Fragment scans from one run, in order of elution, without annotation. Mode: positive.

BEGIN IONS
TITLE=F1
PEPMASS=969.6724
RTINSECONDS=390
969.6664 999
337.1104 101
117.0784 98
90.9781 96
429.2919 86
158.9084 84
441.0178 79
697.3389 79
874.6025 76
967.6554 71
967.6932 66
190.9651 64
750.9522 62
966.7153 62
END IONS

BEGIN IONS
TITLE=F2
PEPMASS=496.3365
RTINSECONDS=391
90.9811 999
186.9099 566
156.9497 551
293.2187 387
493.8152 343
312.8614 328
117.0909 313
158.9622 313
244.8732 313
384.8413 313
302.8299 298
135.0776 268
320.8764 268
453.5456 268
END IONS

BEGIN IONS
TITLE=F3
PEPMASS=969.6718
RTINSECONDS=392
969.6640 999
294.9415 93
742.7762 87
537.7605 73
914.8624 70
259.1608 67
353.8824 67
421.2426 67
619.9333 67
925.6314 67
401.2591 65
632.7301 65
128.9487 62
302.9070 62
END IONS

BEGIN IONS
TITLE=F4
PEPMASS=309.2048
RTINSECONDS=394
309.2032 999
307.1656 171
286.1076 121
270.0349 101
242.9216 94
263.1262 84
181.9469 77
277.9630 67
181.1065 64
248.2025 60
290.9579 54
END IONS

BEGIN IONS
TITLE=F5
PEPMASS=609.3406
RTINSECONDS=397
609.3369 999
337.1023 115
365.1275 93
290.8711 69
140.9639 56
216.9314 56
226.9542 56
490.8451 54
297.1272 50
513.1826 50
531.3702 50
244.8730 48
256.8934 45
470.8481 45
END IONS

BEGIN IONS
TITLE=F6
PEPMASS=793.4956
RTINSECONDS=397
793.4902 999
226.9543 99
747.4886 99
748.4163 80
377.8639 73
256.9650 62
765.4969 62
424.0835 58
554.7493 56
441.1349 52
587.9314 52
727.8340 52
266.8895 49
732.8350 47
END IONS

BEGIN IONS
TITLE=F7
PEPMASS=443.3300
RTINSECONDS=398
443.3311 999
339.2315 66
186.9066 62
322.8967 62
385.1772 60
342.1364 53
90.9755 48
437.1574 41
181.9465 37
340.3326 37
END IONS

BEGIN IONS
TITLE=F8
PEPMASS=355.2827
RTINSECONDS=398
355.2795 999
158.9587 72
338.3479 66
230.1380 64
229.8416 60
353.2742 56
77.0037 54
91.0443 49
171.0834 45
172.9906 45
309.1850 45
338.3059 45
317.2524 41
324.3357 41
END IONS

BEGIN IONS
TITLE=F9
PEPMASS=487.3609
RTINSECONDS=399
487.3562 999
142.9503 133
117.0790 78
304.8494 78
428.0438 71
150.1071 57
273.1949 57
343.2281 54
203.0758 50
288.8575 50
298.9173 50
444.0424 50
164.9296 47
226.9503 47
END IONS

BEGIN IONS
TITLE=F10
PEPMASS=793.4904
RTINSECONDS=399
793.4978 999
216.9275 162
747.4914 119
337.1013 117
87.0465 114
689.4539 103
356.8542 98
748.4881 89
118.9734 66
424.2787 59
314.9561 57
184.0669 53
288.8625 53
413.2285 50
END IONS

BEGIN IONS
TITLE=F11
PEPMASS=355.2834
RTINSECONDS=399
355.2787 999
288.9235 118
352.7250 94
311.2520 72
313.3011 59
335.3210 57
75.0260 54
124.0863 54
231.1275 52
131.0876 49
211.0932 49
272.9385 39
END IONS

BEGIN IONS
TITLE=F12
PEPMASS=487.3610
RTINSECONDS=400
487.3643 999
467.3833 90
164.9335 82
204.9228 79
305.8699 76
246.9067 73
284.9033 70
316.9962 70
346.9016 64
481.7962 64
264.9757 61
82.9440 58
329.2173 55
370.1159 55
END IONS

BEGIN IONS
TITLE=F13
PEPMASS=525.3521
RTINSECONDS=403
525.3455 999
117.0900 131
196.8694 98
367.1447 98
240.0858 90
140.0692 84
314.2043 81
128.9514 76
164.9290 76
318.8660 73
284.9092 67
391.0846 67
438.7628 62
155.0694 59
END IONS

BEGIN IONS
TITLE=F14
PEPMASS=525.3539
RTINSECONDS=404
525.3536 999
260.9581 74
249.1231 62
422.9564 57
109.0213 54
522.6224 54
417.8892 52
256.9529 51
279.1340 51
365.0780 45
80.9485 40
238.9145 40
402.8134 40
157.0990 39
END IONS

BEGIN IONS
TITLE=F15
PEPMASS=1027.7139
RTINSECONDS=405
1027.7111 999
226.9509 120
234.9790 93
103.0481 90
695.3114 87
1024.8824 81
617.3282 78
747.1530 75
337.1060 72
668.6973 72
709.3096 72
901.4076 69
366.9719 66
1025.5629 66
END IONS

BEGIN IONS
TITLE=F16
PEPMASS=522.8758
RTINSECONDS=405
186.1262 999
151.1060 333
264.9090 333
418.8173 333
368.8604 300
389.2642 278
174.0810 266
302.8278 266
509.4084 255
399.0495 244
145.1187 222
337.1002 222
462.8188 222
478.2119 222
END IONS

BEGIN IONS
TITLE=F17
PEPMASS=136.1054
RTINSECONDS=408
121.0872 999
134.0951 603
97.0806 541
119.0484 333
END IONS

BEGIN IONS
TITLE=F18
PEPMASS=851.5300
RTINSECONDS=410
851.5325 999
807.9982 246
226.9527 120
346.8684 116
806.5453 116
543.9766 100
573.3925 94
847.6308 94
796.8347 91
226.9111 74
512.7296 74
300.9558 71
504.8080 71
652.6728 71
END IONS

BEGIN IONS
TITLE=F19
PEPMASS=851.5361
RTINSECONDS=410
851.5269 999
808.0009 230
805.5384 71
226.9414 65
220.9152 62
253.0688 57
510.8063 57
787.7781 48
747.4875 46
849.0052 46
423.1765 40
288.8993 39
358.1020 39
528.7083 39
END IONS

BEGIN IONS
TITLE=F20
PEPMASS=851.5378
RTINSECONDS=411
851.5380 999
805.5401 158
808.0073 101
806.5226 78
226.9523 60
491.2589 49
246.8772 47
312.8614 47
90.9792 42
849.6990 42
809.0107 39
611.8114 31
211.0201 30
271.1502 30
END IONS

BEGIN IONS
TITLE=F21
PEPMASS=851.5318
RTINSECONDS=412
851.5336 999
805.5364 105
806.5515 49
226.9528 46
90.9755 43
701.4911 31
437.1953 29
807.0443 29
522.8484 28
762.8085 27
440.9132 26
317.9173 25
516.8329 25
808.0021 25
END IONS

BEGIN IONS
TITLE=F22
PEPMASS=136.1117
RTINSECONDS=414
136.1128 999
121.0871 49
END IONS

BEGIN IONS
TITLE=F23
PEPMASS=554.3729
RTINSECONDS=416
554.3743 999
158.9651 136
117.0844 114
551.3653 109
352.8964 102
226.9522 92
216.8806 90
551.0516 78
215.1418 75
302.8303 73
336.6689 68
421.9043 66
332.2103 63
372.9408 63
END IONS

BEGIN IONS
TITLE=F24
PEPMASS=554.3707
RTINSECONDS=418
554.3730 999
442.9456 66
186.1238 49
246.8698 46
282.1883 46
551.3486 46
117.0884 44
544.8862 41
417.0367 40
90.9750 38
290.9310 38
135.1023 37
180.8970 37
236.8790 37
END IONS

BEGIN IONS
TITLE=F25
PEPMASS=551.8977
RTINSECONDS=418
270.2827 999
117.0926 885
338.1146 840
215.1403 681
312.0840 658
90.9755 591
150.1278 545
312.0318 545
300.9965 522
230.9313 500
369.3349 500
412.8433 500
416.8523 500
508.0160 500
END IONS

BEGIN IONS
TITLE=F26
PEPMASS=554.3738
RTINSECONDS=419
554.3727 999
226.9601 85
117.0879 75
175.1289 65
307.1646 65
337.1034 61
272.1571 60
511.2130 58
533.1931 48
90.9790 46
417.2398 43
220.9277 41
274.2137 41
371.2332 41
END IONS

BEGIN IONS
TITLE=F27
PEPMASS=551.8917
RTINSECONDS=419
543.3778 999
186.8975 607
420.8896 588
82.9447 568
81.0303 529
528.9008 529
503.0093 509
117.0945 450
546.4305 450
549.1117 450
254.8021 431
307.2203 431
317.9422 431
337.1061 411
END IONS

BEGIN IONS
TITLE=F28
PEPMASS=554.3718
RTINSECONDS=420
554.3728 999
186.1225 60
164.9271 35
552.5301 30
250.9183 26
119.0939 25
99.0653 24
175.1372 23
244.8577 22
311.2138 22
325.3175 22
326.8883 22
418.8658 22
511.3015 21
END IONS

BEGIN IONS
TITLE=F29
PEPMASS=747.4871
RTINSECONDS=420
747.4834 999
220.8875 93
656.8945 90
458.8108 87
685.1970 87
280.8776 79
452.8280 79
328.9431 76
702.4884 76
131.0831 73
342.8591 73
745.2125 73
164.9339 70
428.9258 70
END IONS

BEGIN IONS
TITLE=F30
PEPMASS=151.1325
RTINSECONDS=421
151.1314 999
135.1047 868
134.0965 192
136.1101 129
149.0914 34
120.0812 28
END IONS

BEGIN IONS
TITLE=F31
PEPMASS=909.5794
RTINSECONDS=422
909.5825 999
863.5597 153
226.9480 126
865.5651 123
296.9807 116
893.8276 113
864.5804 110
906.6589 98
905.6073 92
309.8665 89
430.9200 89
164.9190 83
244.8880 83
372.1680 83
END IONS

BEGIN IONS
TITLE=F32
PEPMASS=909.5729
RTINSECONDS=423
909.5779 999
226.9512 161
863.5822 122
87.0457 88
905.6256 77
525.9794 66
805.5610 61
164.9318 58
526.8231 58
635.8608 55
186.9539 53
337.0884 53
158.9716 48
410.7963 48
END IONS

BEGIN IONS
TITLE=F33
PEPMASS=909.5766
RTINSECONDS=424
909.5781 999
226.9496 104
87.0429 75
270.8905 65
863.5721 62
226.1176 59
905.6381 57
365.1373 56
822.2280 53
864.5380 53
587.8184 49
907.0174 49
337.1076 44
863.5195 38
END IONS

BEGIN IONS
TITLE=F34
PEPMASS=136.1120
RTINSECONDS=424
136.1106 999
121.0910 151
END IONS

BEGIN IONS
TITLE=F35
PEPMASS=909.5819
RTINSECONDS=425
909.5771 999
863.5604 80
226.9510 55
905.6301 46
907.6387 46
809.7791 45
480.9106 42
531.3370 36
699.0928 35
906.0285 35
120.9722 34
906.6778 34
786.8913 33
835.1252 33
END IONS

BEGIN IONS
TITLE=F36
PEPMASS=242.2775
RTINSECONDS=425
107.0894 999
106.9511 759
100.1207 537
140.0660 518
155.1075 463
END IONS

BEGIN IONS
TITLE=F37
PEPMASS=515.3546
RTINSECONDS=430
515.3560 999
90.9766 78
363.1629 78
164.9294 73
340.2268 60
226.9494 55
424.8042 55
469.7462 55
256.2687 53
513.7069 48
186.9147 45
222.8899 45
283.2577 45
454.8106 45
END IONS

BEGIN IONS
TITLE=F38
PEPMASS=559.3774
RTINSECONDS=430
559.3802 999
146.1122 143
158.9651 107
557.2641 80
226.9501 74
354.8889 74
164.9337 69
210.0760 63
115.0794 60
215.1651 60
254.8934 60
556.4164 60
309.2301 58
413.8853 58
END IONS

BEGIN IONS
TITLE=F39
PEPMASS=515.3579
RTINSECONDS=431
515.3588 999
128.9533 131
510.3035 101
250.9488 92
512.4786 90
513.5203 85
226.9507 69
88.0761 62
243.9394 57
235.9675 55
277.0604 55
513.3386 55
414.7887 51
512.5143 51
END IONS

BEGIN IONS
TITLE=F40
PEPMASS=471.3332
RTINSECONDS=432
471.3324 999
416.2501 102
251.0422 91
307.0984 79
337.1350 79
312.8568 77
419.2404 71
300.9078 68
216.9084 60
128.9576 57
352.9637 57
368.3467 57
363.1771 54
340.2465 45
END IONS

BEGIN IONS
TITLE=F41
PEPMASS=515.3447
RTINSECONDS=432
311.9320 999
158.9553 958
164.9328 958
128.9522 916
309.0289 916
311.0189 874
338.0855 874
438.7477 874
322.8658 833
360.8168 833
512.4976 833
365.1165 791
497.3552 791
257.0325 750
END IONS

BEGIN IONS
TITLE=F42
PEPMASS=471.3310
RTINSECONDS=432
471.3320 999
221.8471 81
200.9515 77
328.3182 74
426.3226 56
307.1090 52
204.9240 43
468.4788 43
469.2898 41
406.9463 38
412.1783 38
468.3694 38
END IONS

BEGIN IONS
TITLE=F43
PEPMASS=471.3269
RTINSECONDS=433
471.3297 999
469.3143 180
90.9793 164
307.1053 137
251.0467 129
164.9352 110
219.0481 75
337.0945 67
468.3202 67
311.2904 59
226.9046 54
288.8659 54
354.8656 54
373.0289 54
END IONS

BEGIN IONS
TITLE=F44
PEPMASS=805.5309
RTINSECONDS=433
805.5335 999
218.9184 135
737.3950 122
759.5200 119
183.2075 106
547.1103 96
148.0075 93
720.4610 88
451.0093 85
259.1601 83
291.1147 80
430.8768 75
193.8106 72
141.0653 70
END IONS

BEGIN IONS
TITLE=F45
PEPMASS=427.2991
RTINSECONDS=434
148.9793 999
266.8871 852
420.2760 764
408.3883 705
238.8589 676
301.1364 647
383.9444 617
385.2266 617
424.1470 617
186.9104 588
358.8254 588
383.0151 588
END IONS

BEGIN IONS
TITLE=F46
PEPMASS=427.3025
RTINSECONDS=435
427.3033 999
164.9309 103
385.2383 100
186.9095 89
226.9574 82
90.9738 74
368.1929 66
175.0678 63
186.0675 58
246.8817 58
204.9097 55
235.1382 55
312.8622 55
385.9099 53
END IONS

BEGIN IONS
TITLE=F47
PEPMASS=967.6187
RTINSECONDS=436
967.6186 999
921.6163 72
158.9626 48
863.5750 48
963.6561 47
266.0906 41
87.0483 37
365.1410 35
832.7048 34
80.9481 31
498.8779 31
465.8192 30
894.6276 29
486.2477 27
END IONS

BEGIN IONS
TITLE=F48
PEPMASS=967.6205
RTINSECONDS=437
967.6172 999
337.0977 52
922.5970 52
963.6553 36
88.0508 35
340.2721 33
921.6057 33
298.2247 32
379.9307 30
774.2661 30
863.5685 30
172.0352 28
294.9590 27
226.9507 26
END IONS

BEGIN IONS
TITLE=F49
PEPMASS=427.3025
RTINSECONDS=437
427.3014 999
425.2875 260
226.9407 136
89.0655 124
311.3025 118
288.9178 103
407.3779 97
244.8507 85
226.9007 78
289.2149 72
135.1171 66
288.8524 48
292.2548 48
END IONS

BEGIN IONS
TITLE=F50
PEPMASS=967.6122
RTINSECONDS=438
967.6252 999
963.6641 81
921.6188 76
226.9514 62
140.0692 49
964.7203 44
162.9398 38
352.8967 38
297.2073 37
254.8881 36
863.5490 34
264.9318 33
133.9828 32
178.9943 32
END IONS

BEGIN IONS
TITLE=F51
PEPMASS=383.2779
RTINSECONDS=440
383.2778 999
381.1274 60
284.8693 57
336.2823 49
90.9796 40
203.1338 36
314.3466 36
161.0116 35
333.1208 35
243.9436 33
338.3429 29
END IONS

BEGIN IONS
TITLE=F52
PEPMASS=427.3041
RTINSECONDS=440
427.3040 999
226.9464 130
90.9754 101
424.4387 70
425.2767 70
312.2956 67
425.7112 67
266.8914 60
383.0437 57
425.2135 57
425.3465 54
254.9006 51
285.0281 51
END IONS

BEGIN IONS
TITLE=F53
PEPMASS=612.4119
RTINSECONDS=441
200.9535 999
609.3166 671
608.9454 577
337.1028 530
131.0338 515
226.9292 515
90.9667 468
164.9290 468
186.1207 468
123.9430 452
208.9469 421
572.4165 406
514.3619 390
254.8852 375
END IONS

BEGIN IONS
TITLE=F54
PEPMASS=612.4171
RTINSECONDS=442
612.4141 999
609.3498 109
158.9612 70
242.9365 60
371.2317 60
472.9040 53
222.8840 49
517.2695 49
546.8477 49
575.9634 49
80.9500 47
216.9164 44
360.2480 44
610.3069 44
END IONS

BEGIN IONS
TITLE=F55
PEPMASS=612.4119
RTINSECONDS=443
612.4141 999
215.1457 68
158.9691 53
610.3425 53
117.0928 47
81.0307 45
609.9373 45
186.1283 34
135.0022 30
588.4661 30
157.1049 27
609.3625 27
610.4360 27
364.8576 24
END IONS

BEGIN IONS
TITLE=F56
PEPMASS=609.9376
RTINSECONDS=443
117.0896 999
200.9511 598
233.1736 504
609.9448 373
226.9504 364
414.8794 336
158.9549 299
357.0930 299
186.1301 290
218.9237 261
100.0764 243
472.8910 243
244.1268 233
244.8749 233
END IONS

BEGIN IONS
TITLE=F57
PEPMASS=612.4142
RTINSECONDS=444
612.4130 999
273.1938 44
175.1298 35
186.1260 33
337.1016 31
610.4398 30
244.1630 26
336.9254 26
234.9149 24
352.8989 24
360.2587 23
610.3416 19
447.2975 19
551.7135 19
END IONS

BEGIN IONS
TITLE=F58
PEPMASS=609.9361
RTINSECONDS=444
337.1122 999
204.9225 486
273.1921 486
244.1676 458
226.9509 430
553.7760 402
233.2051 389
398.8920 389
251.1776 375
544.3417 375
186.9129 361
445.2767 361
164.9183 347
197.1116 347
END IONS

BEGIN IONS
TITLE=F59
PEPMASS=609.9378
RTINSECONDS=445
158.9656 999
609.9333 682
98.0370 587
606.4157 507
425.9564 492
151.0969 476
550.7301 476
164.9228 349
217.1068 349
244.9768 349
552.3964 349
124.0847 333
200.9495 333
427.1992 333
END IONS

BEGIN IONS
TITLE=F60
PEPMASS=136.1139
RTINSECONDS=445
136.1113 999
121.0912 109
106.0650 29
END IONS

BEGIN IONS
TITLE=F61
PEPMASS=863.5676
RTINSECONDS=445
863.5657 999
510.0421 120
818.5508 114
287.1871 101
288.9238 98
270.9673 92
273.1750 86
228.9658 83
255.2262 83
463.1772 83
821.6758 83
242.8967 80
859.6160 80
332.9856 77
END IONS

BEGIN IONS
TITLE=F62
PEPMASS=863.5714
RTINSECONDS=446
863.5690 999
226.9508 109
747.7935 72
818.5675 72
481.7830 69
366.9050 67
662.8177 67
325.2846 65
180.9098 63
447.8781 57
659.8771 53
494.8136 50
593.4033 50
676.7631 50
END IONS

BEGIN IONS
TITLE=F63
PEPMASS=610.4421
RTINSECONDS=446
186.1212 999
610.4434 484
99.0808 394
255.2284 363
244.1712 343
133.0832 333
200.9548 333
456.7707 333
336.9027 323
80.9462 303
176.1394 303
184.8919 303
271.1495 272
545.3893 252
END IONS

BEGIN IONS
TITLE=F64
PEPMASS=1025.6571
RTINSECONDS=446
1025.6569 999
226.9465 108
337.1019 103
748.4815 64
353.0691 58
120.9855 55
775.5482 53
431.9282 52
619.2621 50
621.9599 50
362.2560 48
1021.7079 47
218.2143 44
288.9156 44
END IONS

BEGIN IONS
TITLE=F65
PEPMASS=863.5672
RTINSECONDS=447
863.5686 999
861.3503 152
158.9650 124
429.9473 114
600.8499 110
91.9769 100
819.5800 100
422.8663 96
817.5380 96
370.8735 93
362.9179 90
99.0800 86
252.8779 86
859.6035 86
END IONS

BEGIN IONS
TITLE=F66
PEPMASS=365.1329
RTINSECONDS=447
365.1347 999
90.9775 100
226.9488 68
363.2464 48
238.7950 28
139.1155 25
158.9899 23
93.0711 21
238.9013 21
109.0657 18
158.9587 18
228.9970 16
349.1389 15
END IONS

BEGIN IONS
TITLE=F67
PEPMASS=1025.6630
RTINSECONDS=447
1025.6617 999
1021.6953 88
226.9498 76
980.6556 71
979.6633 55
859.4075 33
504.7754 31
241.1037 30
1011.1482 30
256.1207 28
140.0649 26
265.9716 26
799.0436 26
908.7093 26
END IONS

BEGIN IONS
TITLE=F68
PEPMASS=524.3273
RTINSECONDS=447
524.3215 999
150.1328 111
208.8880 90
128.9543 84
501.8180 76
254.8942 68
207.0990 62
281.8681 62
382.8428 62
186.9010 60
117.0924 57
225.1066 57
306.8723 54
522.5966 54
END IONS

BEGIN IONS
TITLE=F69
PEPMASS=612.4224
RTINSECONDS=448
612.4158 999
117.0925 103
226.9498 82
188.9624 74
609.3504 68
463.2320 63
313.1947 61
332.1105 59
134.0347 53
296.8282 53
186.1235 51
158.9608 49
240.8736 49
337.1013 49
END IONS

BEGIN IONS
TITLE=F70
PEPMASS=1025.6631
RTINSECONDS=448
1025.6595 999
979.6613 131
1021.7165 78
981.6784 53
200.9516 49
226.9525 46
1023.6840 36
88.0449 35
520.5204 34
347.9188 33
798.7615 33
1023.7395 33
633.3766 30
234.8947 29
END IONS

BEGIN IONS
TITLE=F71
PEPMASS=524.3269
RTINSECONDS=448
524.3270 999
337.1153 109
196.1362 76
522.6124 76
164.9258 73
503.3275 73
517.8531 71
216.8834 65
208.8895 59
360.7661 59
290.9160 53
368.9793 47
END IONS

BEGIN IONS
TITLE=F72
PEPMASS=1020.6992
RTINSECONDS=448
1020.7054 999
979.6577 596
87.0428 373
883.9453 373
489.0905 333
668.9251 293
294.9358 272
420.8778 252
577.9635 252
883.8215 252
140.0630 242
144.0682 242
192.9422 232
540.8848 232
END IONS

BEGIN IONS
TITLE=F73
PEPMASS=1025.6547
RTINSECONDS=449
1025.6642 999
979.6561 121
980.6616 68
226.9508 66
750.7793 46
347.9346 40
839.3115 38
546.8453 36
773.6614 35
792.1309 32
395.8167 31
404.9089 31
563.2704 31
610.8405 31
END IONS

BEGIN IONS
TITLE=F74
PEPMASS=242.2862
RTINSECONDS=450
242.2839 999
90.9754 81
183.1305 65
224.0269 36
END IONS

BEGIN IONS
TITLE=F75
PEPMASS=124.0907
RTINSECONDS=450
124.0868 999
123.0920 276
123.9627 221
END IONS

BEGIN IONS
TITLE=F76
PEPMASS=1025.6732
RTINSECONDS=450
1025.6595 999
226.9481 138
879.5737 83
717.4655 66
921.6121 65
261.0029 61
693.3188 61
1022.7095 55
158.9647 52
348.7873 52
280.9991 50
492.8227 48
652.9964 46
953.4358 46
END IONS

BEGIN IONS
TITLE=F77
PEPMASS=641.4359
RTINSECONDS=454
641.4352 999
630.9265 115
337.2670 80
388.8496 73
639.4311 71
119.0828 66
316.1421 66
476.8176 63
175.1333 61
603.0231 61
633.6799 58
228.9521 56
434.8475 56
186.9130 54
END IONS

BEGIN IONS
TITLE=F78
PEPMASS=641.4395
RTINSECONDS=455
641.4301 999
302.2048 62
638.9688 50
446.9880 49
599.2209 42
302.7105 41
526.8004 41
639.4532 40
236.0072 39
437.1825 36
117.0889 35
322.8823 34
590.1347 32
234.1775 31
END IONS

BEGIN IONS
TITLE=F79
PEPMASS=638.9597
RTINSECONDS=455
175.1285 999
298.1700 919
148.8735 899
117.0855 759
621.0029 739
302.7045 659
186.9099 580
302.2038 559
140.0781 539
362.9306 539
368.7965 539
446.2772 539
158.9576 500
605.3886 500
END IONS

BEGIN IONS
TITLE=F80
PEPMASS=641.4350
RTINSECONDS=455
641.4359 999
639.4578 55
638.9655 46
226.9544 35
613.3642 28
638.5950 26
630.4545 24
553.3348 22
186.9188 21
254.8991 21
284.2071 21
638.8630 21
175.1373 20
389.2692 20
END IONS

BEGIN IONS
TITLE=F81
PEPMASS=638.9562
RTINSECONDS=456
337.1066 999
186.1269 824
226.9455 631
175.1368 613
545.3435 613
388.2399 543
184.8867 473
204.1551 473
215.1448 456
164.9280 421
204.9288 421
606.3911 421
315.1800 403
134.9966 385
END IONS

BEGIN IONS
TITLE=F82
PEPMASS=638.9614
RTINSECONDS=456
117.0892 999
638.9622 872
634.1243 840
186.9119 777
216.9191 745
337.1014 634
303.9672 555
393.1996 555
447.3039 555
349.2585 539
328.0341 491
322.8177 476
356.2320 428
244.1702 412
END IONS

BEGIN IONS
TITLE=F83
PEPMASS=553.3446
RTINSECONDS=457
553.3472 999
551.6296 184
550.6496 158
186.9109 94
337.1030 79
204.9223 77
216.9256 75
250.2625 66
419.2983 64
203.1261 61
144.1145 57
87.0445 55
282.9730 53
373.0964 53
END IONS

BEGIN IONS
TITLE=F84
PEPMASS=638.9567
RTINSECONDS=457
117.0898 999
337.1062 902
175.1277 805
87.0489 652
630.9558 624
291.2193 527
621.4161 513
215.1479 472
485.8439 444
186.9064 430
580.9960 430
296.8878 416
329.1934 389
636.9095 389
END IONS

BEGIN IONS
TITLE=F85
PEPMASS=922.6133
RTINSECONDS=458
789.9902 999
922.6146 937
247.9297 591
677.9823 573
226.9565 445
565.9604 416
245.9396 306
545.9435 277
341.9349 255
319.9385 237
431.9591 212
453.9560 204
678.9707 201
875.5905 201
END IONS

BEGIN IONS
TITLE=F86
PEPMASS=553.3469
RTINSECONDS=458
553.3463 999
550.6327 156
551.6323 128
200.1257 70
550.8502 54
87.0405 41
145.0867 37
203.1330 34
504.7816 31
522.6296 31
550.5840 31
329.0042 30
471.0281 30
229.1482 29
END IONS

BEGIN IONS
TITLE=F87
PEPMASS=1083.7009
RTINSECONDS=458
1083.6910 999
226.9550 85
1080.7655 65
342.9455 61
1037.7167 61
573.0933 55
88.0498 53
1037.5541 51
1079.7996 51
411.9345 49
702.8330 49
758.9214 49
1016.4077 49
647.7988 48
END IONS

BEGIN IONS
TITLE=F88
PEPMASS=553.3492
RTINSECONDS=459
553.3475 999
550.6352 108
87.0450 108
551.3708 65
551.6309 54
226.9508 37
550.8683 36
550.4877 33
305.8156 31
145.0919 30
128.9521 26
287.2084 26
441.9362 24
298.3444 23
END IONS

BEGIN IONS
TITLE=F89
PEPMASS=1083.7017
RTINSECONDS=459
1083.7104 999
226.9520 73
337.0989 71
1080.7777 56
796.8312 52
812.8498 49
1038.7196 46
90.0265 45
348.8128 45
462.7540 43
325.2740 42
486.4980 42
1037.6787 41
1081.7303 41
END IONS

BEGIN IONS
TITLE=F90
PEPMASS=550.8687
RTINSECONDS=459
200.1189 999
287.1902 643
157.1222 610
531.3279 576
252.8587 508
358.9437 508
238.9220 491
545.6776 440
286.8383 423
302.8216 423
481.2431 423
313.1953 390
465.3502 390
133.0854 373
END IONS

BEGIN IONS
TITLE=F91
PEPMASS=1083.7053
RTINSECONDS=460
1083.7135 999
1037.6936 94
200.9544 72
372.9199 72
1038.7159 72
944.7191 62
930.2932 59
90.9776 57
327.2190 57
783.3751 54
337.1049 50
128.9552 45
385.2243 45
430.9067 44
END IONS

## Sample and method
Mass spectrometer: maXis
Run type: blank
Study: Danone fermentation study
